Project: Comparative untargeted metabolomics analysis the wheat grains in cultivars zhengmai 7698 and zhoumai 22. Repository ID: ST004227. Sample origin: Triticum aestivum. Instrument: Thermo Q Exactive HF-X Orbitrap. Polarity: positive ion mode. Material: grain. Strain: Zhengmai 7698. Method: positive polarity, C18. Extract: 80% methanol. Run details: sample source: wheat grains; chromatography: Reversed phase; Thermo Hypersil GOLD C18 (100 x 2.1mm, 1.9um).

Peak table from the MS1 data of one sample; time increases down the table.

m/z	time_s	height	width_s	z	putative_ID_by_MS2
478.292	537	2.9e8	5	1	LPE 18:2, C23H44NO7P [M+H]+
522.257	537	7.8e7	5	1
610.309	537	3.6e7	6	1
457.232	537	3.0e7	6	1	C21H39NaO7P+
629.402	538	3.8e7	6	1
337.274	539	4.0e7	7	1
539.318	540	1.1e9	5	1
263.237	540	3.4e7	5	1	C18H31O+
677.371	541	1.4e8	5	1
116.986	541	4.2e7	7	-
116.986	543	4.7e7	8	-
410.762	547	3.8e7	14	2
482.324	547	2.9e7	6	1
804.551	547	8.0e8	18	1
872.538	547	9.7e7	11	1
504.306	547	4.2e7	5	1
346.271	549	2.2e8	5	1
242.248	550	1.9e8	4	1
264.230	550	9.3e7	3	1
324.290	550	7.5e7	5	1	C20H38NO2+
604.292	550	4.5e7	7	1
1323.884	550	4.4e7	4	1
542.321	551	2.8e9	5	1	C26H50NNaO7P+
483.248	551	1.7e8	6	1
610.309	551	1.5e8	6	1
279.647	551	1.0e8	6	2
1061.654	551	1.0e8	4	1
520.339	551	2.3e9	6	1
1039.672	551	9.4e7	4	1
539.815	551	3.7e7	5	1
1301.902	552	1.1e8	6	1
419.275	554	3.4e7	6	2
643.472	556	3.0e7	11	-
581.502	558	1.2e8	14	1
377.266	558	1.4e8	4	1
476.275	558	8.1e7	4	1	LPE 16:0, C21H44NO7P [M+Na]+
212.201	558	3.3e7	11	-
263.237	559	1.5e9	12	-	C18H31O+
281.267	559	1.2e9	13	1
454.293	559	6.9e7	4	1	LPE 16:0, C21H44NO7P [M+H]+
184.170	559	6.7e7	11	-
109.101	559	3.7e7	6	1
161.133	559	3.2e7	11	-
189.164	559	2.8e7	11	-
578.493	559	3.4e7	8	1
438.865	560	4.6e7	10	-
559.520	560	7.7e8	9	1	C36H67N2O2+
142.123	560	3.6e7	6	1
302.245	560	1.2e10	14	1
280.263	560	5.8e9	13	-	C18H34NO+
264.240	560	2.9e8	12	1
496.340	560	1.6e8	6	1	LPC 16:0, C24H50NO7P [M+H]+
518.322	560	1.4e8	6	1	C24H50NNaO7P+
156.138	560	4.6e7	12	1
224.201	560	4.6e7	11	-
515.319	560	4.4e7	5	1
365.220	560	3.9e7	15	-
210.185	560	3.8e7	11	-
245.226	561	4.0e8	12	1
198.185	561	8.3e7	12	1
170.154	561	5.4e7	11	1
175.148	561	3.4e7	11	-
578.995	561	3.0e7	8	-
147.117	561	3.0e7	11	-
109.101	561	3.6e7	2	-
370.233	561	5.6e7	14	-
439.367	561	3.5e7	9	-
304.252	562	2.5e8	14	-
561.526	562	6.4e7	9	-
299.237	562	6.0e7	12	-
302.266	562	8.4e7	14	-
799.533	562	6.1e7	21	-
302.213	563	3.7e7	4	1
302.261	563	8.8e7	4	-
280.278	563	4.3e7	11	-
302.272	563	4.0e7	11	1
142.123	563	2.8e7	3	-
364.216	563	1.9e8	15	-
553.251	564	3.6e7	6	1
268.264	564	1.0e8	9	1
531.269	564	4.4e7	6	1
585.413	566	3.1e7	14	1
783.573	567	5.3e8	46	-
575.503	567	3.3e7	22	-	C37H68O5 [M+H-H2O]+
377.266	568	2.2e9	5	1
337.274	568	5.9e7	7	1	C21H37O3+
355.284	568	5.4e7	5	1	C21H39O4+
439.237	568	3.3e7	5	1
782.569	568	1.1e9	46	-
323.196	568	1.2e8	5	1
290.245	568	1.0e8	10	1
716.522	568	7.4e7	20	1	PE 34:2, C39H74NO8P [M+H]+
800.536	568	3.1e7	20	-
116.986	571	4.1e7	11	-
149.012	572	7.2e7	12	1
738.504	572	6.3e7	14	-	C39H74NO8P [M+Na]+
502.291	572	3.2e7	4	1
544.337	573	8.1e7	5	1
522.356	574	6.5e7	6	1	LPC 18:1, C26H52NO7P [M+H]+
541.335	574	4.5e7	4	1
116.986	574	3.6e7	7	-
459.248	574	1.3e8	5	1
518.321	575	1.7e9	4	1
586.309	575	1.0e8	4	1
1277.903	575	7.3e7	5	1
267.647	575	3.3e7	3	2
580.292	575	3.0e7	5	1
496.339	575	2.0e9	6	1
991.673	576	6.4e7	5	1	C48H101N2O14P2+
533.502	577	6.0e8	6	1	C32H66N2NaO2+
256.263	578	1.7e10	5	1
511.520	578	1.1e9	4	1	C32H67N2O2+
595.472	578	3.7e7	5	1
530.493	578	3.0e7	3	2
278.245	578	6.4e9	7	1
340.216	578	9.2e7	8	1
257.260	579	3.4e7	6	-
372.242	580	3.6e7	9	1
785.588	581	1.6e8	85	1
599.503	582	3.1e7	18	1
784.583	583	3.8e8	81	-
617.514	583	1.3e8	17	1
116.986	584	3.7e7	6	-
963.602	584	8.1e8	8	1
804.551	584	3.1e8	7	1
226.952	584	4.2e7	9	-
348.287	585	5.6e7	4	1
469.365	585	5.2e7	5	1
544.338	587	8.2e7	8	1	LPC 18:1, C26H52NO7P [M+Na]+
415.237	587	4.2e7	3	1
313.274	587	1.3e8	7	1	C19H37O3+
331.284	587	4.6e7	6	1
421.254	587	3.6e7	4	1
128.107	587	3.0e7	2	-
353.266	588	3.6e9	6	1
634.538	588	1.3e8	6	1
466.392	588	3.3e7	5	2
128.107	589	4.0e7	1	-
522.356	589	3.9e8	6	1
149.133	590	5.1e7	12	1
121.101	590	4.1e7	11	1
177.164	590	3.5e7	10	-
283.268	590	3.4e7	7	-
221.645	590	2.9e7	12	-
282.279	590	2.1e10	12	1
563.551	590	4.6e9	10	1	C36H71N2O2+
265.253	590	1.1e9	11	1	C18H33O+
247.242	590	5.5e8	11	1	C18H31+
226.217	590	1.6e8	11	1
198.186	590	1.2e8	11	1
240.232	590	1.1e8	11	-
170.154	590	8.8e7	11	-
156.138	590	6.9e7	11	1
135.117	590	5.8e7	12	1
142.123	590	5.8e7	11	-
264.269	590	3.5e7	9	-	C18H34N+
109.102	590	3.0e7	11	-
304.261	591	1.6e10	15	1
212.201	591	1.4e8	12	1
240.269	591	5.0e7	9	1
191.180	591	2.9e7	10	-
585.533	591	7.0e8	13	1	C36H70N2NaO2+
184.170	591	9.6e7	12	1
582.525	591	8.7e7	9	2
441.889	591	6.2e7	11	-
163.148	591	4.2e7	12	-
114.092	591	3.7e7	10	-
282.245	592	5.8e7	8	-
282.319	592	4.8e7	8	1
563.592	592	3.5e7	7	-
282.308	592	5.4e7	2	-
282.329	592	3.4e7	3	-
583.528	593	3.3e7	9	-
282.323	593	3.1e7	3	-
282.260	594	1.9e8	8	1
304.240	594	1.4e8	12	1
282.303	594	9.5e7	4	1
304.288	594	7.4e7	4	-
282.366	594	4.6e7	8	-
304.359	594	3.7e7	8	-
442.391	594	3.6e7	10	-
301.253	594	4.2e7	11	2
397.293	595	6.7e7	5	1
507.270	595	5.3e7	6	1	C22H45NaO9P+
282.240	596	4.5e7	6	-
304.281	596	1.4e8	14	-
647.504	596	3.0e7	11	-
304.217	596	3.6e7	5	-
529.251	596	2.9e7	7	-
366.232	597	1.1e8	10	1
372.249	597	4.8e7	8	-
282.294	598	9.9e7	3	-
304.277	598	9.7e7	5	-
304.229	598	4.1e7	2	1
600.466	600	5.2e7	5	1
325.211	601	7.6e8	6	1
627.434	601	6.8e7	5	1
319.195	601	6.1e7	6	1
351.221	602	7.7e7	6	1
393.199	602	5.7e7	7	1
379.282	603	4.0e8	5	1
461.186	603	3.8e7	8	1
270.279	604	2.0e8	5	1	C17H36NO+
292.261	605	1.8e8	5	1
512.504	606	2.9e7	5	1	C32H66NO3+
116.986	607	3.6e7	18	-
149.012	608	6.3e7	37	1
559.517	610	3.8e8	16	1
330.277	610	5.3e8	9	1
777.549	610	1.4e8	15	1
308.295	610	1.2e8	9	1
959.570	610	5.0e7	8	1
291.268	610	2.9e7	9	1
323.256	611	2.2e8	5	1
537.535	612	6.7e7	16	1	C34H69N2O2+
599.428	613	2.0e8	9	1
367.282	615	1.3e8	5	1
318.277	616	1.6e8	12	1
467.313	617	2.9e7	5	1
523.361	619	6.3e7	7	1
447.323	620	3.3e7	8	-
615.495	622	2.0e9	13	1
575.504	622	1.9e8	12	1	C37H68O5 [M+H-H2O]+
804.551	622	1.8e8	27	1
806.565	622	9.9e7	6	1
653.475	622	3.4e7	10	1
301.211	623	2.4e8	5	1
369.199	623	7.1e7	6	1
359.247	623	6.1e7	6	1
327.221	623	5.8e7	6	1
758.570	623	5.1e7	23	1	PC 34:2, C42H80NO8P [M+H]+
437.186	623	4.1e7	8	1
579.434	623	4.1e7	5	1
689.496	623	2.9e7	6	1
296.295	624	7.9e7	12	1	C19H38NO+
631.491	624	9.0e7	9	1
449.339	627	1.9e8	8	1
433.404	627	2.9e7	8	-	C29H53O2+
447.287	627	1.8e9	6	1
425.305	627	2.1e8	5	1	C28H41O3+
427.357	627	9.2e7	5	1	C29H47O2+
871.585	627	4.5e7	3	1	C56H80NaO6+
167.070	627	3.3e7	5	1
284.313	630	4.1e7	6	1
306.297	630	3.4e7	6	1
567.582	630	3.1e8	6	1
601.519	630	3.7e7	17	1	C39H69O4+
465.334	631	3.5e7	6	1
589.564	631	3.8e8	6	1
368.247	631	4.3e7	6	1
284.295	632	5.5e9	7	1
306.277	632	4.7e9	7	1
743.542	632	3.6e7	19	-
764.520	634	5.9e7	16	1	C41H76NO8P [M+Na]+
413.266	635	3.3e8	5	1
742.538	635	8.2e7	20	-	PE 36:3, C41H76NO8P [M+H]+
524.371	635	6.5e7	7	1	LPC 18:0, C26H54NO7P [M+H]+
546.353	635	5.0e7	7	1
327.227	635	2.5e8	5	1
395.215	635	5.3e7	5	1
353.236	635	4.1e7	4	1
463.202	635	3.8e7	6	1
613.480	636	1.0e8	8	1
941.617	636	7.4e7	10	1
435.360	637	1.5e8	6	1
802.536	638	2.3e8	6	1	C44H78NNaO8P+
393.297	639	4.4e8	13	1
381.297	640	7.6e9	6	1
780.553	640	7.0e8	10	1	PC 36:5, C44H78NO8P [M+H]+
413.378	640	1.5e8	11	1
739.606	640	9.4e7	4	1
449.285	640	7.5e7	7	1
443.268	640	4.6e7	6	1
341.305	640	2.9e8	6	1
359.315	640	1.1e8	6	1	MG 18:0, C21H42O4 [M+H]+
690.601	641	1.9e8	5	1
226.217	642	4.1e7	7	-
212.201	642	3.9e7	7	-
268.263	642	3.8e7	8	1
198.185	642	3.3e7	6	-
310.310	642	7.5e9	8	1
619.613	642	1.4e9	6	1
293.284	642	4.1e8	8	1
275.273	642	1.5e8	6	1	C20H35+
254.248	642	5.2e7	6	1
240.232	642	5.0e7	8	1
642.599	643	1.1e8	8	1
332.292	643	8.3e9	9	1
641.595	644	2.3e8	8	-
740.565	644	2.8e7	10	1
400.280	645	4.6e7	9	1
394.263	646	4.8e7	9	1
425.324	646	9.0e7	5	1
647.364	649	3.8e7	7	1
760.486	649	2.9e7	14	1
738.504	650	5.4e7	14	-
313.274	650	5.2e7	11	1	C19H37O3+
615.495	651	1.6e9	10	1
435.287	651	5.9e7	5	1
575.504	651	4.5e7	11	1	C37H67O4+
661.465	651	3.1e7	8	1
631.469	653	2.9e7	7	1
610.541	653	3.3e7	8	1
449.339	654	4.7e7	6	1
584.502	654	2.9e7	9	1
613.480	655	1.2e8	8	1
405.373	656	7.4e7	8	1	C27H49O2+
803.565	657	3.7e8	9	1
226.952	657	9.7e7	45	1
463.318	657	8.9e7	4	1
1277.943	657	5.1e7	8	1
647.449	657	3.3e7	5	1
358.308	657	5.3e7	5	1
775.533	657	4.1e7	8	1
685.435	658	1.2e9	10	1
663.453	658	4.5e8	9	1
607.391	658	4.9e7	9	1	C38H56O4P+
762.504	661	2.6e8	8	1
1347.882	661	1.5e8	8	1
784.486	661	5.8e7	9	1
701.409	661	4.8e7	7	1
810.600	661	4.2e7	19	1	PC 38:4, C46H84NO8P [M+H]+
740.522	661	6.7e8	8	1	PE 36:4, C41H74NO8P [M+H]+
599.503	661	3.5e8	8	1
1301.942	662	9.9e7	8	1
939.601	662	7.7e8	9	1
351.287	664	5.5e7	5	1
979.596	665	3.8e7	8	1
629.475	665	2.9e7	11	1
639.495	665	1.3e9	10	1
797.517	665	8.5e7	6	1
736.533	666	7.1e7	6	1
772.585	670	6.2e7	17	1	C43H83NO8P+
961.585	671	3.1e8	6	1
641.508	671	2.4e8	17	-
782.565	671	1.6e8	33	1
730.538	671	1.4e8	13	1	PC 32:2, C40H76NO8P [M+H]+
784.584	671	1.0e8	21	1
655.492	671	8.6e7	13	1
768.554	671	3.0e7	16	-
671.486	671	1.0e8	6	1
298.310	672	3.0e7	5	1	C19H40NO+
642.514	673	9.2e7	13	1
754.538	673	3.0e7	9	1
601.518	673	4.3e7	9	1
617.514	675	3.9e8	7	1
337.274	675	1.1e8	9	1	C21H37O3+
760.301	675	3.5e7	5	1
796.593	675	3.5e7	8	1
801.548	675	2.1e9	9	1
734.569	675	7.5e7	9	1
329.243	675	3.9e7	5	1
782.284	676	3.9e7	7	1
817.521	676	3.6e7	9	1
565.567	676	8.6e7	7	1	C36H73N2O2+
587.548	679	2.1e8	9	1
673.501	679	2.9e8	5	1
312.326	682	4.5e8	5	1
334.308	682	3.3e8	5	1
116.986	682	3.0e7	38	-
721.478	683	3.0e7	11	1
780.551	684	1.2e9	12	1	C42H80NNaO8P+
759.572	684	9.9e8	16	-
848.538	684	9.5e7	11	1
149.012	686	1.3e8	5	-
758.569	686	2.1e9	16	-	PC 34:2, C42H80NO8P [M+H]+
760.577	686	2.7e8	22	-
967.628	686	4.4e7	12	1
133.035	688	1.2e8	16	-
965.617	689	1.6e8	8	1
306.279	689	4.3e7	12	1	C20H36NO+
433.308	689	2.9e7	5	1
756.553	690	3.8e7	13	1
409.329	691	6.8e7	5	1
491.295	692	3.5e7	8	2
647.486	692	2.8e7	7	-
778.045	692	3.3e7	11	-
338.341	693	7.8e8	5	1	C22H44NO+
360.323	693	1.5e9	6	1
321.315	693	4.5e7	5	1	C22H41O+
675.676	693	4.2e7	4	1
422.294	694	3.4e8	6	1
641.512	694	2.2e8	10	1
697.658	694	4.5e7	5	1	C44H86N2NaO2+
567.429	694	3.2e7	5	2
777.543	695	3.9e7	11	1
398.762	695	2.4e8	17	2
133.035	695	1.1e8	25	-
778.470	695	3.7e7	20	-
463.741	697	4.2e7	18	2
103.978	697	3.8e7	7	-
478.329	697	3.9e7	22	-	C24H49NO6P+
761.583	698	5.7e7	27	1
738.549	699	8.4e7	9	1
377.761	700	1.1e8	11	2
149.005	700	2.8e7	8	-
637.480	701	8.5e7	21	1
117.990	701	4.3e7	9	-
135.033	701	2.1e8	22	1
103.007	701	1.7e8	17	-
